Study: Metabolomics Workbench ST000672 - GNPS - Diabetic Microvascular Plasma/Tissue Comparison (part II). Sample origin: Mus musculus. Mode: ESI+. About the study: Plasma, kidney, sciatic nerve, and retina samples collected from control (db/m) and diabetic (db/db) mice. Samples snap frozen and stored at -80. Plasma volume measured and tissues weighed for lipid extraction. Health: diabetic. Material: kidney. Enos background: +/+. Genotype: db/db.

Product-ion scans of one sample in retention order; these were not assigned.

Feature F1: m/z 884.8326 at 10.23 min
Tall, 40-100%: m/z 551.501,611.497,628.594,867.734
Medium, 10-40%: m/z 262.253,313.272,563.500,602.585,866.829
Short, 0-10%: m/z 264.269,281.223,299.235,537.483,565.524,577.508,585.480,597.490,599.504,610.590,625.497,630.617,849.728

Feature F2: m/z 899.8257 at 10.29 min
Tall, 40-100%: m/z 600.503,601.515,602.518,626.518,882.755
Medium, 10-40%: m/z 551.501,552.504,553.505,575.497,576.502,577.513,578.519,598.487,599.499,603.529,604.534,625.513,864.742
Short, 0-10%: m/z 313.273,554.508,597.483,896.903

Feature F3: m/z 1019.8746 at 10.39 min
Tall, 40-100%: m/z 88.114
Medium, 10-40%: m/z 89.117,932.729,937.747,959.706,1002.668,1002.700
Short, 0-10%: m/z 197.080,575.487,879.720,880.720,924.542,932.744,932.762,932.886,966.983,1001.682,1002.805

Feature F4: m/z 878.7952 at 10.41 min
Tall, 40-100%: m/z 878.792
Medium, 10-40%: m/z 577.506,578.511,579.518,604.526,605.530
Short, 0-10%: m/z 575.494,576.505,580.525,581.525,602.519,603.522,606.544,861.762

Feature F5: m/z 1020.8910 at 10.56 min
Tall, 40-100%: m/z 1003.716,1020.878
Medium, 10-40%: m/z 856.732
Short, 0-10%: m/z 88.113,552.492,552.510,577.506,577.526,578.521,603.519,627.530,855.746,856.697,943.803,958.818,960.715,960.751,960.782,961.696,1002.687,1003.654

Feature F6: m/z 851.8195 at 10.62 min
Tall, 40-100%: m/z 552.504,577.516,578.520
Medium, 10-40%: m/z 551.500
Short, 0-10%: m/z 549.482,550.488,580.534

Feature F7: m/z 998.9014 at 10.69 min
Tall, 40-100%: m/z 998.893
Short, 0-10%: m/z 88.114,100.113,603.517,608.663,625.542,651.532,653.581,895.767,897.911,913.755,916.772,940.760,981.827,995.753

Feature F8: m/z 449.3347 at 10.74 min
Tall, 40-100%: m/z 59.064,449.329
Short, 0-10%: m/z 58.899,88.112,102.128,345.066,366.214,389.222,414.284

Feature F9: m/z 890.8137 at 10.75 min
Tall, 40-100%: m/z 890.808
Medium, 10-40%: m/z 589.514,591.530,593.542,603.528,617.543
Short, 0-10%: m/z 263.235,575.500,577.516,605.540,619.558,808.565,855.795,872.871,873.794

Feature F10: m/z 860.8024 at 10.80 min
Tall, 40-100%: m/z 587.533,860.798
Medium, 10-40%: m/z 537.521,561.519,563.537,565.549,843.773
Short, 0-10%: m/z 573.485,575.494,589.547,601.510,603.534,759.579,825.769

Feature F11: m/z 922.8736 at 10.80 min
Tall, 40-100%: m/z 922.868
Medium, 10-40%: m/z 577.548
Short, 0-10%: m/z 59.065,74.098,88.114,184.074,551.520,577.490,579.531,580.535,606.534,623.504,651.541,778.606,807.577,835.595,835.619,837.661,837.692,887.716,905.752,919.909

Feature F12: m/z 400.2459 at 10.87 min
Tall, 40-100%: m/z 88.114,400.248
Medium, 10-40%: m/z 271.154,383.275
Short, 0-10%: m/z 121.062,133.087

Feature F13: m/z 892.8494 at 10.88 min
Tall, 40-100%: m/z 577.517,591.531,593.546,605.548,619.563
Medium, 10-40%: m/z 579.532
Short, 0-10%: m/z 563.500,565.516,607.562,621.576,633.579,827.657,857.702

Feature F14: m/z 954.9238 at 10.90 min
Tall, 40-100%: m/z 564.641,872.770
Short, 0-10%: m/z 607.555,871.762

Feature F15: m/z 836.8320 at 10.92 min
Tall, 40-100%: m/z 563.538
Medium, 10-40%: m/z 537.522,577.516,819.775
Short, 0-10%: m/z 551.501,565.555,591.569

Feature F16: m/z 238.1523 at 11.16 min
Tall, 40-100%: m/z 88.115,196.145,238.156
Medium, 10-40%: m/z 112.054,154.069,154.100,179.077,196.103,220.127
Short, 0-10%: m/z 84.082,99.979

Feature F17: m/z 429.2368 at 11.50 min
Tall, 40-100%: m/z 429.238
Short, 0-10%: m/z 88.114,89.117,102.129,103.131,165.090,248.903,341.019,368.971,368.999,371.164,383.323,383.343

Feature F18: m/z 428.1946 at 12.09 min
Tall, 40-100%: m/z 88.114,102.129,428.198
Medium, 10-40%: m/z 271.152
Short, 0-10%: m/z 60.083,238.991,263.983,299.147,343.130,367.939

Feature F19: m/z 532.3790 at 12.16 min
Tall, 40-100%: m/z 515.411,532.382
Medium, 10-40%: m/z 143.016,329.214
Short, 0-10%: m/z 115.022,515.352

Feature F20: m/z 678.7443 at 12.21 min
Tall, 40-100%: m/z 356.388,678.745
Short, 0-10%: m/z 580.535

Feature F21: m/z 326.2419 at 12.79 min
Tall, 40-100%: m/z 88.113
Medium, 10-40%: m/z 309.225
Short, 0-10%: m/z 89.115,102.128,107.966,225.118,225.159,265.956,265.986,284.165,284.195,309.172

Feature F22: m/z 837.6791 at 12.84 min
Tall, 40-100%: m/z 837.674
Medium, 10-40%: m/z 654.613,778.605
Short, 0-10%: m/z 184.073,652.534,777.591

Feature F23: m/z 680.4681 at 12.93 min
Tall, 40-100%: m/z 663.451
Medium, 10-40%: m/z 495.263,551.323,607.389,680.471
Short, 0-10%: m/z 439.200

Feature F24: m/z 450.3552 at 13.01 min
Tall, 40-100%: m/z 59.063,365.102
Medium, 10-40%: m/z 60.066,88.113
Short, 0-10%: m/z 60.083,102.129,149.021,367.185,367.226,391.282,415.230,433.208,433.334

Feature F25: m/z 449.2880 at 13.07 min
Tall, 40-100%: m/z 59.063,449.286
Short, 0-10%: m/z 102.127

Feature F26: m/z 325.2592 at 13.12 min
Tall, 40-100%: m/z 88.113,325.262
Medium, 10-40%: m/z 223.108,223.149,238.155,242.189
Short, 0-10%: m/z 84.084,175.116,180.179,181.058,182.125,196.098,196.147,208.167,224.132,242.145,264.953,264.981,265.002,265.034,265.135,283.166

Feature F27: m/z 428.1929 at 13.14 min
Tall, 40-100%: m/z 88.114,102.129,428.196
Medium, 10-40%: m/z 271.153,367.954
Short, 0-10%: m/z 60.088,116.142,185.114,238.957,240.135,262.980,263.983,264.945,282.965,307.891,323.937,323.957,345.986,346.000,348.051,410.321,411.356

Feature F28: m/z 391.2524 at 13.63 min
Tall, 40-100%: m/z 149.024
Medium, 10-40%: m/z 167.034
Short, 0-10%: m/z 279.158

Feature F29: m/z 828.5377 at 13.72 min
Tall, 40-100%: m/z 828.544
Medium, 10-40%: m/z 645.483,769.475
Short, 0-10%: m/z 623.501,825.909

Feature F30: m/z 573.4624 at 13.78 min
Tall, 40-100%: m/z 573.465
Medium, 10-40%: m/z 59.064
Short, 0-10%: m/z 88.114,313.279,413.268,415.277,453.187,513.196,556.268

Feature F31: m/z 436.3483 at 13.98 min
Tall, 40-100%: m/z 88.113,149.023,391.284
Medium, 10-40%: m/z 102.130,167.034,271.978,419.304,419.324
Short, 0-10%: m/z 213.931,279.161,309.224,315.967,353.206,353.268

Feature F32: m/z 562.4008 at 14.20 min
Tall, 40-100%: m/z 562.398
Medium, 10-40%: m/z 88.113
Short, 0-10%: m/z 102.130,102.135,116.140,124.074,139.071,293.001,341.310,359.160,395.300,398.145,413.264,414.269,445.250,479.317,482.398,484.882,489.232,502.121,504.209,527.245

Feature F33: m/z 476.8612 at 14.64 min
Tall, 40-100%: m/z 254.894,296.910,356.927,400.943,416.829,416.995,417.129,417.176,433.230,458.873
Medium, 10-40%: m/z 255.122,372.953,392.026,398.936,416.791,416.986,420.362,439.027,458.903,459.247,459.270,459.297

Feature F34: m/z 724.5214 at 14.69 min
Tall, 40-100%: m/z 724.521
Medium, 10-40%: m/z 361.271,364.261
Short, 0-10%: m/z 184.072,203.180,279.267,334.194,484.267,541.479,583.507,608.396,609.518,626.526,627.519,664.459,665.485,707.528

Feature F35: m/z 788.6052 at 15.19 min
Tall, 40-100%: m/z 788.612
Medium, 10-40%: m/z 184.073
Short, 0-10%: m/z 185.076,398.291,603.531,647.499,729.489,745.471

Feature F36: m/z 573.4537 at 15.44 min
Tall, 40-100%: m/z 59.063,453.184,513.219,556.263
Medium, 10-40%: m/z 88.115,556.409
Short, 0-10%: m/z 102.134,413.265,415.270

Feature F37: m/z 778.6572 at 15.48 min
Tall, 40-100%: m/z 743.617,778.650
Medium, 10-40%: m/z 221.048,473.328,637.527,761.616
Short, 0-10%: m/z 116.145,184.074,193.014,237.043,386.279,387.286,461.292,489.319,491.339,725.614,760.635

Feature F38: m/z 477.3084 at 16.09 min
Tall, 40-100%: m/z 88.115,356.933,416.982,460.290
Medium, 10-40%: m/z 59.064,254.893,263.015,269.033,394.211,398.980,416.947,417.002,417.067
Short, 0-10%: m/z 105.033,356.964

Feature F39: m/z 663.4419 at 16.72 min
Tall, 40-100%: m/z 663.449
Medium, 10-40%: m/z 495.263,551.326,607.387
Short, 0-10%: m/z 88.114,102.128,184.072,327.082,383.139,413.262,439.205,562.396,576.405,576.430,603.229,603.256,605.453,661.298

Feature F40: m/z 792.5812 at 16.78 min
Tall, 40-100%: m/z 792.584
Medium, 10-40%: m/z 184.073,651.531
Short, 0-10%: m/z 734.565,749.497,790.064

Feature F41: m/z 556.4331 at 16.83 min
Tall, 40-100%: m/z 556.440
Medium, 10-40%: m/z 371.225
Short, 0-10%: m/z 88.113,89.061,102.130,133.088,177.113,265.163,410.205,413.260,414.268,539.413

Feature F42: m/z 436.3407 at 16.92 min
Tall, 40-100%: m/z 436.337
Medium, 10-40%: m/z 88.114,149.023,353.203,391.282,419.311
Short, 0-10%: m/z 71.087,102.129,167.032,252.132,263.050,263.072,271.933,271.983,279.157,348.034,376.027,401.222

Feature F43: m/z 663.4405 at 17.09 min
Tall, 40-100%: m/z 663.450
Medium, 10-40%: m/z 495.262,551.325,607.389
Short, 0-10%: m/z 102.128,327.077,383.138,439.203,525.900,562.395,576.418

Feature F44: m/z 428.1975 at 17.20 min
Tall, 40-100%: m/z 88.113,102.129,428.198
Medium, 10-40%: m/z 271.155,338.858
Short, 0-10%: m/z 60.084,100.113,121.065,185.119,186.124,264.953,299.146,323.947,367.957,367.979,411.321

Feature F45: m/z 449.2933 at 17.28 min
Tall, 40-100%: m/z 59.064
Short, 0-10%: m/z 102.128

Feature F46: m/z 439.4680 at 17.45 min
Tall, 40-100%: m/z 88.113,439.463
Medium, 10-40%: m/z 352.354
Short, 0-10%: m/z 59.064,102.128,338.212,352.183,352.209,352.228,357.132,379.202,379.254,398.283,398.305,422.237

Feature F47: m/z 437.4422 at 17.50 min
Tall, 40-100%: m/z 88.114,437.446
Medium, 10-40%: m/z 149.024,256.964,350.339,377.196,392.286
Short, 0-10%: m/z 102.129,150.026,377.121,377.242,420.318

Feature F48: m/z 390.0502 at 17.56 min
Tall, 40-100%: m/z 88.114,294.915
Medium, 10-40%: m/z 102.128,107.966,276.900,294.932,312.927,329.865,329.916,329.964,330.093,346.019,348.980,349.065,355.283
Short, 0-10%: m/z 149.026,223.067,264.016,271.938,329.947,373.307

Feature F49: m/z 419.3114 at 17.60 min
Tall, 40-100%: m/z 149.023,419.313
Medium, 10-40%: m/z 88.114,275.162,336.197,340.939,358.951
Short, 0-10%: m/z 57.074,59.065,71.088,85.103,89.116,121.029,127.146,232.967,257.003,271.116,293.175,298.947,314.961,314.979,359.096

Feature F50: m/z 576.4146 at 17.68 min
Tall, 40-100%: m/z 576.409
Medium, 10-40%: m/z 559.382
Short, 0-10%: m/z 88.113,89.063,102.129,133.086,165.093,177.113,186.159,233.192,277.216,414.264,447.261,516.181,516.235,518.318

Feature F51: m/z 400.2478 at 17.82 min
Tall, 40-100%: m/z 88.113,400.245
Medium, 10-40%: m/z 271.153,383.277
Short, 0-10%: m/z 74.098,184.071,339.966

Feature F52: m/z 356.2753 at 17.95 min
Tall, 40-100%: m/z 88.115,227.128,356.274
Medium, 10-40%: m/z 100.110,102.130,121.064,165.090,239.152,255.131,296.157,339.248
Short, 0-10%: m/z 57.071,73.031,84.082,89.114,157.098,184.075,194.890,207.969,253.138,311.155,339.342

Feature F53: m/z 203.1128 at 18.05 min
Tall, 40-100%: m/z 82.999,101.010,143.055
Medium, 10-40%: m/z 143.018,203.113
Short, 0-10%: m/z 119.024,161.062

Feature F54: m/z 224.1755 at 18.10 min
Tall, 40-100%: m/z 224.174
Medium, 10-40%: m/z 123.054,140.082,141.105,164.120,165.099,182.096,182.128
Short, 0-10%: m/z 54.038,77.040,84.084,91.054,98.077,99.055,121.066,122.072,123.088,140.124,145.092,150.026,182.163,207.170

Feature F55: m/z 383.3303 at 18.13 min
Tall, 40-100%: m/z 383.330
Medium, 10-40%: m/z 130.933,322.990
Short, 0-10%: m/z 81.073,88.113,112.923,172.978,174.922,190.989,202.960,218.911,218.948,219.023,234.978,256.966,256.998,260.958,262.967,278.968,322.960,338.998,339.013

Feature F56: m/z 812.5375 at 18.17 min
Tall, 40-100%: m/z 627.532,812.536
Medium, 10-40%: m/z 341.303

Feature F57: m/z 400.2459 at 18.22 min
Tall, 40-100%: m/z 88.113,383.277,400.250
Medium, 10-40%: m/z 256.964,257.966,271.153,338.968,339.971
Short, 0-10%: m/z 121.063,165.091,277.219

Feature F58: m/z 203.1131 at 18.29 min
Tall, 40-100%: m/z 82.999,101.009,143.055
Medium, 10-40%: m/z 143.020,161.067,203.111
Short, 0-10%: m/z 101.975,105.069,111.007,142.035,146.075,161.093,161.963,185.129

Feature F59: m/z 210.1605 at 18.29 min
Tall, 40-100%: m/z 126.067,210.158
Medium, 10-40%: m/z 87.048,168.113,175.101,193.143
Short, 0-10%: m/z 59.055,85.041,97.077,109.042,126.100,127.958,151.040,151.088,168.082,168.978,175.125

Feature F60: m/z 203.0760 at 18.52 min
Tall, 40-100%: m/z 82.999,101.010,143.056
Medium, 10-40%: m/z 143.019
Short, 0-10%: m/z 101.954,111.004,161.066,203.076

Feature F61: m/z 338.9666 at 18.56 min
Tall, 40-100%: m/z 256.964,338.966
Medium, 10-40%: m/z 98.976,158.997,219.017
Short, 0-10%: m/z 88.114,102.130,159.032,174.937,180.981,214.954,216.975,218.938,219.051,252.166,256.138,256.164,279.039,279.059
